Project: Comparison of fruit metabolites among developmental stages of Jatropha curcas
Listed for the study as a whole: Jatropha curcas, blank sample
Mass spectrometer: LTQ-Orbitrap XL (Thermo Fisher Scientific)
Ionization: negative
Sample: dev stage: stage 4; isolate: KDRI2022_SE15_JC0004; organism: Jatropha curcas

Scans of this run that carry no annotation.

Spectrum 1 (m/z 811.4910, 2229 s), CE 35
dominant (above 50% of base peak) | 473.1192 752.9920 754.0809
intermediate (15-50%) | 473.9069 589.4799

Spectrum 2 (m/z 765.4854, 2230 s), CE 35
dominant (above 50% of base peak) | 722.4257
intermediate (15-50%) | 721.5253

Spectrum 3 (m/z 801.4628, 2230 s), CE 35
dominant (above 50% of base peak) | 721.3940
intermediate (15-50%) | 765.0431

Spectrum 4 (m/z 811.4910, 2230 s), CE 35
dominant (above 50% of base peak) | 593.3026 753.7430
intermediate (15-50%) | 538.1414 731.3005 765.4319
minor (below 15%) | 793.7009

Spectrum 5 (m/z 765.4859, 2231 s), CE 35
dominant (above 50% of base peak) | 721.3229

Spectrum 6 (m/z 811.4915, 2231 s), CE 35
dominant (above 50% of base peak) | 590.2227 643.5322 753.9197 764.9435
intermediate (15-50%) | 305.3542 462.3239 695.3831 753.0157 765.5991 782.9504

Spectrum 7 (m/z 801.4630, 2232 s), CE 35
dominant (above 50% of base peak) | 721.3600
intermediate (15-50%) | 764.9749

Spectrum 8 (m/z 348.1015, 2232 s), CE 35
dominant (above 50% of base peak) | 207.0894 304.0972

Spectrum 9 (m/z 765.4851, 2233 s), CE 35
dominant (above 50% of base peak) | 721.3994

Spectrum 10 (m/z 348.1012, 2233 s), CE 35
dominant (above 50% of base peak) | 207.0603 304.1398

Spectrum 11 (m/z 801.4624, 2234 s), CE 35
dominant (above 50% of base peak) | 721.3779
intermediate (15-50%) | 765.0992

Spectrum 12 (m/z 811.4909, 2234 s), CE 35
dominant (above 50% of base peak) | 590.2376 754.0992
intermediate (15-50%) | 302.9684 545.5845 660.9810 767.3506

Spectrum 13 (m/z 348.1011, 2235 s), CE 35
dominant (above 50% of base peak) | 207.0239 304.0441

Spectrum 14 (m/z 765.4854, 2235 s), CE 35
dominant (above 50% of base peak) | 721.3574

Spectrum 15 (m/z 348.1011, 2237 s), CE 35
dominant (above 50% of base peak) | 207.0627 304.0617

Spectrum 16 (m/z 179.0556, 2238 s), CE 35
dominant (above 50% of base peak) | 88.9520 161.0330
intermediate (15-50%) | 118.9934 130.9376 143.1105
minor (below 15%) | 87.0278 112.9713 135.1221 137.1323 148.9659 151.1914

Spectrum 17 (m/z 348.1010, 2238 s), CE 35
dominant (above 50% of base peak) | 207.0551 304.0621

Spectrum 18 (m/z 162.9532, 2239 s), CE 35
dominant (above 50% of base peak) | 125.0836 127.0354
intermediate (15-50%) | 119.0441 162.9572
minor (below 15%) | 85.1152 120.0001 133.9694 135.0247 148.0076

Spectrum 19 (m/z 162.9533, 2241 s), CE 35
dominant (above 50% of base peak) | 125.0823 126.9722
minor (below 15%) | 119.0723 131.8761 133.0951 134.1742 135.0993 143.0838 144.1697 144.8374

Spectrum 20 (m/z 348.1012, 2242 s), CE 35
dominant (above 50% of base peak) | 207.0463 304.0457

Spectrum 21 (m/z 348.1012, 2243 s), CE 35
dominant (above 50% of base peak) | 207.0565 304.0566

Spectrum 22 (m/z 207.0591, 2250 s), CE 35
dominant (above 50% of base peak) | 173.0938
intermediate (15-50%) | 74.0050 161.0538
minor (below 15%) | 163.0850 189.0304

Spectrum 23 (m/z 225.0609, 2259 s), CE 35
dominant (above 50% of base peak) | 179.0078
minor (below 15%) | 207.1137

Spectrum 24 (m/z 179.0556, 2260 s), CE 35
dominant (above 50% of base peak) | 143.1007 161.0560
intermediate (15-50%) | 88.9867 118.9901
minor (below 15%) | 85.1153 87.0088 113.0599 116.9724 125.1255 131.0263 159.0682

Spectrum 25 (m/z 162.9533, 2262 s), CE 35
dominant (above 50% of base peak) | 125.0448 126.9248
minor (below 15%) | 74.0898 98.1064 136.0307

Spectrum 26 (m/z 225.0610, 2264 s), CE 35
dominant (above 50% of base peak) | 179.0232
minor (below 15%) | 207.1077

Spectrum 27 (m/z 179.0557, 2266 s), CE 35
dominant (above 50% of base peak) | 161.0221
intermediate (15-50%) | 89.0266 143.1339
minor (below 15%) | 87.0872 100.9951 117.0579 118.8485 124.0174 130.9971 135.0452 149.0690

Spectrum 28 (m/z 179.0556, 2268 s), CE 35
dominant (above 50% of base peak) | 161.0508
intermediate (15-50%) | 89.0961 118.9209 142.9697
minor (below 15%) | 87.0247 99.0949 101.0788 106.9996 113.0422 125.1052 130.9346 134.8998 148.9187 158.9178

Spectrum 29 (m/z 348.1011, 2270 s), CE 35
dominant (above 50% of base peak) | 207.0160 304.0646

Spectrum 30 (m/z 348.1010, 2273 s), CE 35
dominant (above 50% of base peak) | 207.0572 304.0195

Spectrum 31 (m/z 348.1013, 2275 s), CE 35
dominant (above 50% of base peak) | 207.1409 304.0446

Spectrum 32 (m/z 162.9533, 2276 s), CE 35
dominant (above 50% of base peak) | 125.0908 126.9587
minor (below 15%) | 100.9695 119.0934 144.9172

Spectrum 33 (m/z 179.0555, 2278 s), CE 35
dominant (above 50% of base peak) | 143.0197 161.0057
intermediate (15-50%) | 89.0677 119.0220 131.1013
minor (below 15%) | 59.0239 87.0899 100.8897 106.9181 117.1045 141.1617 148.9701 159.0918

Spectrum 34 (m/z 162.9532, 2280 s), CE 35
dominant (above 50% of base peak) | 125.1198 126.9815
intermediate (15-50%) | 119.0277
minor (below 15%) | 88.9279 90.9493 144.9124 147.0905

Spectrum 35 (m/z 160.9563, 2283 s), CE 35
dominant (above 50% of base peak) | 124.9497
intermediate (15-50%) | 97.0543 131.0401
minor (below 15%) | 73.0707 85.0382 89.0386 99.0870 101.1260 113.1067 117.0624 142.9832

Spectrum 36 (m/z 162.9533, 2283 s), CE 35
dominant (above 50% of base peak) | 125.0085 127.0305
minor (below 15%) | 71.0854 119.1384 133.0023 134.1532

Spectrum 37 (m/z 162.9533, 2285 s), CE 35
dominant (above 50% of base peak) | 125.0344 127.0121
minor (below 15%) | 118.9349 131.1151 145.1178

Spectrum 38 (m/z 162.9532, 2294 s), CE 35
dominant (above 50% of base peak) | 125.0400 127.0352
minor (below 15%) | 85.9976 100.9664 121.0741

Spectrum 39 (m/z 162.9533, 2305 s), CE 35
dominant (above 50% of base peak) | 125.0703 127.0190
minor (below 15%) | 61.9152 119.0882 135.1059

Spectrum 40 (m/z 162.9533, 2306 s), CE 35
dominant (above 50% of base peak) | 124.9462 127.0685
minor (below 15%) | 98.9964 117.1368 118.9195 144.8947

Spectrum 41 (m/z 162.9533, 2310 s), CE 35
dominant (above 50% of base peak) | 124.9951 127.0134
minor (below 15%) | 120.9215 132.9528 145.0479

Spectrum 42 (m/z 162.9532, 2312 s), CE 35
dominant (above 50% of base peak) | 125.0627 126.9845
minor (below 15%) | 99.0720 105.1313 118.9721 133.8918

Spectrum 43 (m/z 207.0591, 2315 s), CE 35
dominant (above 50% of base peak) | 173.1119
intermediate (15-50%) | 74.0772 161.1222
minor (below 15%) | 189.1655

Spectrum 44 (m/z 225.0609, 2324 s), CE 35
dominant (above 50% of base peak) | 179.0460
minor (below 15%) | 207.1776

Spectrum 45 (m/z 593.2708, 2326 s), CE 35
dominant (above 50% of base peak) | 241.1036 315.0699
intermediate (15-50%) | 223.0961 277.2913
minor (below 15%) | 259.0955 333.1378

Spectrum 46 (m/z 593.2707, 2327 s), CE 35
dominant (above 50% of base peak) | 241.0426 315.0562
intermediate (15-50%) | 223.0301 277.2249
minor (below 15%) | 258.9617 333.0089

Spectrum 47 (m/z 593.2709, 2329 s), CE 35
dominant (above 50% of base peak) | 241.0515 315.1177
intermediate (15-50%) | 223.0552 277.2657
minor (below 15%) | 259.0683 333.1102 413.3181

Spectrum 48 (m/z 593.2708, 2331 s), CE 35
dominant (above 50% of base peak) | 241.0172 315.0316
intermediate (15-50%) | 223.0217 277.2969
minor (below 15%) | 259.1406 333.1450 413.0253

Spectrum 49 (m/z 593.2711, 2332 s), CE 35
dominant (above 50% of base peak) | 241.0433 315.0907
intermediate (15-50%) | 223.0144 277.2256
minor (below 15%) | 259.0729 333.1259

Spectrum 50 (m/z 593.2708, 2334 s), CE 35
dominant (above 50% of base peak) | 240.9804 315.0275
intermediate (15-50%) | 222.9583 277.1826
minor (below 15%) | 259.0966 333.0135

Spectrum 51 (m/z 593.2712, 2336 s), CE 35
dominant (above 50% of base peak) | 240.9930 315.0229
intermediate (15-50%) | 223.0255 277.2781
minor (below 15%) | 258.9648 333.0826 413.1521
